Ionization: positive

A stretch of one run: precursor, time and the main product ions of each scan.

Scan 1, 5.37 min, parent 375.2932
[109.1053,429]
[121.1026,690]
[135.1191,999]
[147.1164,483]
[161.1346,636]
[181.1293,407]
[187.1481,588]
[215.1833,599]
[261.1815,367]
[357.2886,585]

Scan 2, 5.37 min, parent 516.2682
[375.3169,256]
[413.2491,252]
[429.2395,606]
[430.2448,318]
[431.2396,298]
[447.2460,321]
[449.2606,760]
[465.2572,684]
[467.2670,999]
[468.2815,285]

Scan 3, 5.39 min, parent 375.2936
[105.0701,506]
[125.0609,651]
[149.1326,545]
[169.1214,545]
[177.1709,500]
[276.8945,927]
[294.9044,999]
[295.2631,579]
[312.9181,855]
[323.8848,565]

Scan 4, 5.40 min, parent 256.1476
[157.9653,333]
[164.9290,347]
[166.0658,352]
[196.0070,338]
[197.0812,442]
[202.9552,338]
[204.9362,323]
[212.1091,328]
[224.1265,999]
[232.9352,409]

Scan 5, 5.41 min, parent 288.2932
[102.0937,381]
[106.0879,999]
[125.9327,209]
[133.1074,209]
[166.8952,212]
[194.9191,253]
[198.9138,328]
[244.9380,259]
[270.2823,524]
[288.2924,818]

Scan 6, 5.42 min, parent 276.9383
[152.9522,274]
[164.0753,369]
[170.0757,381]
[177.0903,427]
[184.0997,455]
[197.1037,347]
[198.9601,357]
[213.0864,387]
[221.0879,332]
[225.1358,999]

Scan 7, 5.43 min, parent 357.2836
[105.0717,639]
[109.1008,863]
[121.1024,999]
[133.1046,491]
[135.1197,663]
[145.1045,687]
[161.1314,440]
[187.1510,496]
[189.1693,603]
[230.9379,503]

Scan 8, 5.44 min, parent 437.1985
[240.1155,137]
[245.1000,129]
[248.9348,127]
[286.0986,133]
[303.1266,127]
[350.8578,149]
[364.0292,129]
[372.8561,205]
[378.8530,141]
[437.1994,999]

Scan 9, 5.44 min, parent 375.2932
[121.1055,719]
[145.1038,613]
[187.1487,976]
[197.1386,605]
[215.1459,726]
[258.8804,741]
[274.8989,900]
[276.8926,741]
[294.9030,939]
[357.2871,999]

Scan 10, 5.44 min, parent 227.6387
[87.0176,657]
[130.0506,621]
[143.9983,765]
[144.0652,702]
[165.0236,882]
[173.9329,630]
[196.0850,693]
[199.9216,711]
[201.9585,999]
[217.8575,639]

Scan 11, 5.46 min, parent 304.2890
[100.0758,91]
[118.0877,218]
[122.0810,157]
[133.0683,76]
[194.9135,102]
[206.8896,77]
[251.9489,76]
[256.2647,999]
[257.2688,157]
[304.2885,160]

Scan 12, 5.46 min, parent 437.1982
[203.9175,209]
[244.8913,175]
[252.1258,189]
[264.8987,199]
[269.2307,158]
[320.9011,175]
[331.0914,160]
[374.8659,177]
[391.1516,170]
[437.2008,999]
